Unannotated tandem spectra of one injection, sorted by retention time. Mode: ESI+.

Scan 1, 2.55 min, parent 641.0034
367.881	73
537.993	73
540.004	109
558.770	156
582.018	108
602.020	999
603.024	160
622.010	107

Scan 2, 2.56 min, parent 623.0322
289.932	48
331.943	89
351.950	63
393.962	179
413.970	121
415.966	116
455.982	168
457.977	59
475.990	196
477.985	340
540.004	858
541.005	92
558.015	292
623.031	999

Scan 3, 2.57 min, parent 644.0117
188.900	59
582.015	48
602.024	471
603.025	46
622.036	214
644.010	999

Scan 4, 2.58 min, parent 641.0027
304.908	114
503.760	105
539.998	152
582.029	149
602.021	999
603.017	210
604.026	120
641.011	153

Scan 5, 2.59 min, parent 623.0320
289.930	60
331.942	107
351.951	70
393.963	196
413.969	124
415.966	117
455.983	176
457.979	57
475.988	197
477.985	353
540.004	836
541.006	101
558.015	280
623.032	999

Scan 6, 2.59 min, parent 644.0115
168.914	103
288.928	63
412.890	56
602.023	594
603.023	72
619.975	53
622.024	145
644.010	999

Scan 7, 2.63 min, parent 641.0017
304.902	94
341.200	92
518.001	89
602.027	999
622.029	159

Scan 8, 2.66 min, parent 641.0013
82.985	161
158.937	131
288.909	147
377.791	135
465.395	153
540.017	179
557.139	131
602.021	999
603.026	175
622.032	521

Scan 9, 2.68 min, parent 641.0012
226.940	147
366.875	132
464.810	129
502.849	136
602.022	999
603.024	322
622.026	240
631.224	147
637.968	132

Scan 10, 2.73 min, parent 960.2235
226.933	48
339.181	457
340.185	133
341.200	209
342.203	55
357.192	39
358.197	39
644.011	999
645.011	105

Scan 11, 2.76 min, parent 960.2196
337.166	53
339.184	392
340.181	176
341.199	241
343.211	46
357.193	99
358.194	53
417.895	50
566.936	42
622.037	88
644.011	999
645.023	79

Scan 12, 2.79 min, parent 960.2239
339.185	471
340.184	50
341.198	205
342.199	121
343.216	41
357.197	148
574.758	37
644.010	999
645.016	126

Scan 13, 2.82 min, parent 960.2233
339.184	542
340.186	147
341.198	271
342.205	41
357.198	91
622.031	100
644.013	999
645.012	122

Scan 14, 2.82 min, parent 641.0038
404.873	161
602.018	999
603.030	181
622.021	242
640.999	165

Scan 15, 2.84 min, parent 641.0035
121.073	81
342.860	81
455.986	91
539.999	115
602.021	999
603.041	107
622.029	200
623.043	82
641.011	93

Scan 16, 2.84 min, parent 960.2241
80.912	45
339.185	682
340.183	206
341.197	219
342.208	55
357.197	153
622.037	84
644.011	999
645.015	129
646.017	58

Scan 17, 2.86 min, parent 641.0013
366.868	152
518.003	263
563.027	178
582.016	145
602.023	999
603.034	293
622.038	513

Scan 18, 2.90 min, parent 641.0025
226.977	86
455.978	90
602.022	999
603.033	90
607.299	77
622.024	192
639.339	206
641.003	113

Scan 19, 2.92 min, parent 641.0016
262.912	86
288.912	100
341.193	99
521.358	86
602.024	999
603.020	233
622.025	138
639.331	445
641.003	99

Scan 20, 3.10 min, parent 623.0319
289.930	56
331.944	99
351.950	83
393.963	200
413.970	117
415.966	120
455.981	167
457.978	62
475.990	195
477.986	355
540.005	874
541.007	99
558.016	294
623.032	999

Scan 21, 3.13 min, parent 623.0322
289.930	43
331.943	99
351.950	84
393.963	183
413.970	111
415.965	107
455.983	161
457.978	51
475.990	174
477.985	293
540.004	828
541.007	94
558.015	256
623.031	999

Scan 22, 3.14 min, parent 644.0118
163.049	55
177.064	64
207.080	76
209.094	61
225.098	63
283.139	86
538.007	67
602.022	329
604.020	54
622.027	121
644.010	999

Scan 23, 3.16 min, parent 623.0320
289.930	63
331.944	100
351.951	77
393.963	189
413.970	120
415.966	114
455.982	159
457.978	50
475.990	186
477.986	318
540.004	868
541.007	95
558.016	265
623.033	999

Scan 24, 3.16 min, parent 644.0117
195.083	64
207.077	62
329.180	56
418.857	46
492.096	52
503.248	50
582.020	73
602.028	294
622.041	76
637.973	49
644.011	999

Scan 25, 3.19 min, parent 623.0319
331.943	96
351.951	78
393.963	175
413.971	126
415.966	111
455.982	176
457.981	52
475.989	183
477.985	321
478.987	45
540.004	845
541.006	92
558.015	243
623.032	999

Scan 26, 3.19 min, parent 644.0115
158.942	69
163.047	62
207.081	234
283.142	153
307.998	55
506.857	50
602.028	293
603.027	47
622.029	47
637.966	80
644.012	999

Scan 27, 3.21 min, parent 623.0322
289.930	61
331.944	101
351.950	73
393.964	199
413.970	121
415.966	118
455.982	172
457.978	56
475.989	184
477.985	343
540.004	819
541.006	86
558.015	283
623.032	999

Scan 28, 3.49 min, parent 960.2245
339.184	398
340.187	75
341.197	208
342.206	55
644.014	999
645.016	187

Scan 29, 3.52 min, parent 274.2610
84.925	52
88.043	104
98.944	43
99.956	57
106.058	67
158.902	99
194.923	41
230.936	49
256.249	275
274.260	999

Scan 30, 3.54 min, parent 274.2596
70.028	52
84.925	41
88.042	74
102.060	65
106.054	65
158.903	74
186.904	20
192.885	18
210.933	19
212.219	22
230.231	21
256.249	169
257.254	25
274.259	999

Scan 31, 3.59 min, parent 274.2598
71.049	38
84.925	44
88.043	144
99.955	31
102.059	58
106.055	75
158.905	43
176.917	40
195.936	25
206.907	27
214.938	32
230.233	44
256.248	165
274.260	999

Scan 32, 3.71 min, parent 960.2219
226.938	77
339.183	511
340.185	85
341.201	113
342.203	95
622.032	81
644.010	999
645.016	128
868.892	52

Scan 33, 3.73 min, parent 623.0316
289.929	45
331.943	92
351.951	70
393.963	198
413.970	110
415.966	122
455.983	188
457.978	53
475.990	195
477.985	328
540.004	902
541.006	89
558.015	269
623.032	999

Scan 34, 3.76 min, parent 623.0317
289.930	63
331.943	110
351.950	75
393.963	203
413.971	135
415.965	137
455.982	186
457.981	53
475.990	201
477.985	353
540.004	887
541.007	85
558.015	292
623.031	999

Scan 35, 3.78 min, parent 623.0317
289.931	63
331.943	108
351.951	80
393.963	191
413.970	137
415.966	131
455.982	170
457.978	57
475.990	194
477.985	347
540.004	860
541.007	100
558.015	279
623.032	999

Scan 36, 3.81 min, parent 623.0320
289.930	51
331.943	100
351.951	78
393.962	179
413.970	98
415.965	119
455.983	168
457.979	47
475.989	174
477.986	325
540.004	819
541.007	88
558.015	258
623.032	999

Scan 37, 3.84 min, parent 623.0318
289.929	42
331.944	103
351.949	79
393.963	194
413.970	121
415.966	122
455.982	179
457.979	55
475.989	176
477.985	318
540.004	850
541.007	94
558.015	257
623.032	999

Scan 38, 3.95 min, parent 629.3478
169.029	46
177.066	840
178.067	170
207.080	999
208.078	65
253.124	106
283.137	544
284.140	127
536.812	47
622.033	46

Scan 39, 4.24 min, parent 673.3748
177.066	470
178.069	60
207.080	999
208.083	117
253.127	52
283.137	528
284.143	76
359.198	33

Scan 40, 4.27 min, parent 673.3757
177.066	464
178.068	40
207.079	999
208.084	70
253.124	54
283.137	367
284.139	47
359.196	45
405.017	32
602.030	42

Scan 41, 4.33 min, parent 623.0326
289.930	53
331.943	99
351.949	72
393.963	180
413.969	138
415.966	141
455.981	171
457.980	56
475.989	178
477.985	330
540.004	862
541.006	106
558.016	282
623.032	999

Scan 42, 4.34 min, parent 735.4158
130.974	35
177.066	301
178.068	44
207.080	987
208.080	85
253.125	103
283.137	999
284.142	100
329.179	54
359.194	182
644.014	125

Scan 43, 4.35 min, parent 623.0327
289.930	42
331.943	78
351.949	60
393.963	169
413.970	107
415.966	100
455.984	159
457.980	48
475.989	153
477.985	278
540.004	781
541.007	98
558.014	252
623.031	999

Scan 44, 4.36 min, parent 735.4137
177.066	414
178.069	39
207.080	999
208.083	126
253.128	59
283.138	948
284.141	113
301.154	48
329.185	46
359.194	158
360.201	31
644.008	65

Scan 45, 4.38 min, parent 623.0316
289.931	59
331.943	113
351.950	82
393.963	175
413.969	126
415.966	110
455.981	162
457.978	47
475.989	190
477.986	329
540.003	834
541.005	90
558.015	285
623.031	999

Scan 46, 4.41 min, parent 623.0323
289.929	43
331.943	101
351.950	78
393.962	190
413.971	116
415.966	117
455.983	160
457.979	54
475.989	189
477.985	351
540.003	847
541.005	97
558.015	267
623.031	999

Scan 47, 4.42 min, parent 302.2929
85.067	39
91.022	47
106.055	83
118.037	68
119.045	392
120.047	44
145.024	37
145.073	36
162.896	36
197.974	441
199.970	313
258.265	46
284.283	143
302.292	999

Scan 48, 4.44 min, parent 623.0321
289.930	52
331.944	68
351.950	47
393.964	158
413.969	101
415.965	85
455.982	129
457.978	46
475.990	153
477.985	283
540.004	762
541.006	82
558.015	244
623.032	999

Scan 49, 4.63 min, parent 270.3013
102.096	33
133.987	11
148.988	9
158.903	8
174.889	8
178.960	9
184.184	45
186.201	269
187.205	23
192.891	10
213.093	10
270.301	999

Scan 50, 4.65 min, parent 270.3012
102.096	25
184.183	30
186.201	289
187.203	35
226.236	14
270.301	999

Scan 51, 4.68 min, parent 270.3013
102.096	28
114.097	11
184.183	21
185.186	11
186.200	322
187.206	17
270.301	999

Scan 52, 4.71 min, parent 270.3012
84.926	19
102.095	37
105.040	14
107.056	13
158.165	15
184.187	35
186.201	329
187.203	40
204.912	19
226.850	11
270.301	999

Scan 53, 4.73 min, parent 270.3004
84.925	21
97.960	21
98.955	21
102.095	45
114.098	18
114.886	20
132.901	19
184.182	40
186.201	230
188.896	36
193.978	20
199.983	21
226.238	32
270.301	999

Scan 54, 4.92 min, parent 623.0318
289.929	48
331.943	88
351.950	63
393.963	196
413.970	108
415.965	102
455.983	139
457.980	47
475.988	170
477.985	305
540.004	790
541.006	99
558.015	263
623.032	999

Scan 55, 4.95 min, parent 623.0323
289.931	67
331.944	110
351.951	73
393.963	193
413.970	141
415.966	125
455.983	183
457.979	60
475.990	217
477.985	345
540.004	898
541.007	103
558.015	294
623.032	999

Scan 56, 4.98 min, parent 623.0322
289.930	54
331.943	81
351.950	71
393.963	150
413.970	99
415.967	105
455.982	147
457.975	51
475.990	154
477.985	273
540.004	779
541.006	88
558.015	249
623.032	999

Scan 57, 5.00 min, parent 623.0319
289.930	58
331.944	93
351.950	83
393.964	204
413.970	124
415.966	119
455.982	173
457.979	53
475.990	187
477.985	365
540.004	845
541.006	89
558.014	320
623.032	999

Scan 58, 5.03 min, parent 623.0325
289.931	66
331.944	106
351.950	79
393.962	193
413.970	122
415.966	132
455.981	187
457.978	77
475.989	213
477.985	362
540.004	953
541.006	110
558.015	286
623.032	999

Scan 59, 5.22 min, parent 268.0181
90.013	50
104.031	30
129.042	157
144.067	89
168.942	999
169.944	74
170.940	835
171.943	48
172.065	39
182.958	35

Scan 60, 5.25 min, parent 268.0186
90.013	58
99.035	32
104.031	41
119.044	38
129.043	144
144.067	70
157.042	36
168.942	999
169.945	77
170.940	757
171.940	31

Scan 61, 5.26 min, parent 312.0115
99.037	53
119.044	52
129.043	115
143.058	36
144.067	180
157.042	37
168.941	999
169.945	62
170.940	722
171.944	35

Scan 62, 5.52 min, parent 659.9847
133.057	623
158.943	999
324.890	939
341.205	623
343.135	785
454.849	888
548.834	572
598.345	768
658.391	973

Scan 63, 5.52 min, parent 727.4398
133.060	49
166.066	36
199.101	19
247.186	21
310.931	20
317.099	18
317.234	21
411.082	19
466.261	19
530.820	18
681.069	18
682.532	26
727.436	999

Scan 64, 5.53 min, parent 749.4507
102.039	32
175.073	26
207.079	39
226.927	47
247.193	32
448.997	30
575.505	44
664.057	26
705.983	57
746.440	58
747.441	36
749.450	999

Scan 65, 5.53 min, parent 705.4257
89.028	17
133.058	19
166.066	13
247.191	25
488.841	13
635.923	14
644.007	122
645.004	16
702.408	25
702.904	16
705.424	999

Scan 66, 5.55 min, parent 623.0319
289.931	57
331.943	99
351.949	72
393.963	182
413.970	115
415.966	110
455.983	169
457.978	52
475.989	181
477.986	333
540.004	829
541.008	82
558.016	279
623.032	999

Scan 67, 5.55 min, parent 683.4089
89.026	19
131.044	21
308.909	15
625.376	14
683.412	999

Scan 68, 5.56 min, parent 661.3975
133.058	39
177.094	18
207.078	24
226.934	13
454.846	13
460.876	18
496.267	18
522.829	13
661.396	999

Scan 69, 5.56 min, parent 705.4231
304.891	78
385.179	57
434.857	49
639.746	50
644.007	418
705.424	999

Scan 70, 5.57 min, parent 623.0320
289.929	55
331.945	102
351.951	85
393.963	194
413.971	142
415.967	110
455.983	185
457.978	48
475.989	219
477.985	323
540.004	906
541.008	106
558.015	283
623.032	999

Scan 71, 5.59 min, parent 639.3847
177.065	30
207.075	28
319.204	34
392.949	31
402.978	33
636.147	59
636.375	65
637.159	32
639.381	999

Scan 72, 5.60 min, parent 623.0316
289.930	50
331.944	98
351.950	68
393.964	183
413.971	119
415.965	116
455.982	184
457.979	65
475.990	183
477.986	325
540.004	880
541.007	104
558.016	294
623.032	999

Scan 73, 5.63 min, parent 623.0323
289.929	63
331.944	108
351.950	75
393.964	190
413.971	128
415.966	108
455.982	172
457.979	61
475.989	202
477.985	352
540.004	885
541.005	103
558.016	286
623.032	999

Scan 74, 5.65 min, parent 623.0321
289.930	48
331.944	90
351.951	73
393.963	169
413.971	115
415.966	133
455.982	177
457.979	50
475.990	197
477.985	339
540.004	830
541.007	90
558.015	281
623.032	999

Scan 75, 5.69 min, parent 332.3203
91.021	958
92.025	39
109.032	34
121.075	36
187.007	47
192.889	36
214.897	38
232.910	39
240.216	36
240.251	748
241.256	101
242.261	35
261.930	39
332.321	999

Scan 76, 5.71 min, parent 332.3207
91.021	640
92.025	59
149.068	64
206.907	49
213.142	49
214.898	49
240.251	999
241.254	141
332.321	785

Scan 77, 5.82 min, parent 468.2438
143.069	54
225.117	31
262.908	32
350.260	999
351.264	151
372.245	31
386.235	31
432.266	487
433.271	130

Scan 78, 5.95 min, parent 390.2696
102.061	43
120.073	130
322.263	999
323.267	204
324.266	52
336.279	351
337.284	46
354.290	55
358.239	81

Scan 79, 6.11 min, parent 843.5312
313.268	91
522.783	62
579.282	68
617.452	54
617.512	999
618.516	300
619.517	88
843.535	259

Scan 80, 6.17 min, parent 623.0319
289.930	38
331.943	76
351.951	62
393.963	150
413.970	100
415.967	83
455.984	135
457.979	45
475.990	157
477.985	273
540.004	719
541.008	76
558.016	236
623.032	999

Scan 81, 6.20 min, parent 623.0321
289.930	59
331.943	89
351.952	57
393.962	163
413.971	110
415.966	103
455.982	149
457.978	42
475.990	171
477.985	285
540.004	749
541.006	88
558.017	253
623.032	999

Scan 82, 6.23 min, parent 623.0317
289.930	67
331.943	86
351.952	77
393.963	201
413.970	117
415.966	107
455.981	155
457.978	58
475.988	172
477.985	324
540.004	854
541.007	105
558.016	281
623.032	999

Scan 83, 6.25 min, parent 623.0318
289.931	60
331.944	113
351.951	78
393.963	202
413.971	113
415.966	122
455.983	161
457.980	66
475.989	184
477.985	325
540.004	855
541.006	97
558.016	278
623.032	999

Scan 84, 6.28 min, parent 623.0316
289.931	57
331.943	85
351.950	73
393.963	192
413.970	108
415.966	114
455.983	155
457.978	48
475.990	195
477.985	340
540.004	850
541.005	87
558.014	268
623.032	999

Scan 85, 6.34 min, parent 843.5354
226.934	58
340.285	54
366.874	67
379.275	160
452.857	55
506.806	54
579.290	119
605.309	67
615.495	80
617.509	999
618.517	348
619.520	77
644.004	64
843.534	263

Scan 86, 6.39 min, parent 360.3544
91.021	512
92.024	51
268.286	850
269.290	181
360.353	999

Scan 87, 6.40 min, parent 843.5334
158.940	57
248.995	62
304.895	65
313.259	73
353.252	105
379.274	80
489.177	46
605.301	138
616.497	47
617.512	999
618.519	242
619.516	75
841.522	46
843.528	163

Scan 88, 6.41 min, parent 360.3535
91.021	561
92.025	56
268.285	872
269.289	150
360.354	999

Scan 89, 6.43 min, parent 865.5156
226.933	88
583.252	105
584.251	97
643.531	126
865.512	999

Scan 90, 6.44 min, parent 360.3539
91.021	817
92.025	69
268.286	999
269.288	189
360.352	983

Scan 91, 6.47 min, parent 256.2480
71.016	28
88.044	172
102.060	152
130.975	34
144.113	48
256.248	999

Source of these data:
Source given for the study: Rivulariaceae
Mass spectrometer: maXis
Method: C18 reversed phase LC-MS/MS, maXis Q-TOF, ESI
Data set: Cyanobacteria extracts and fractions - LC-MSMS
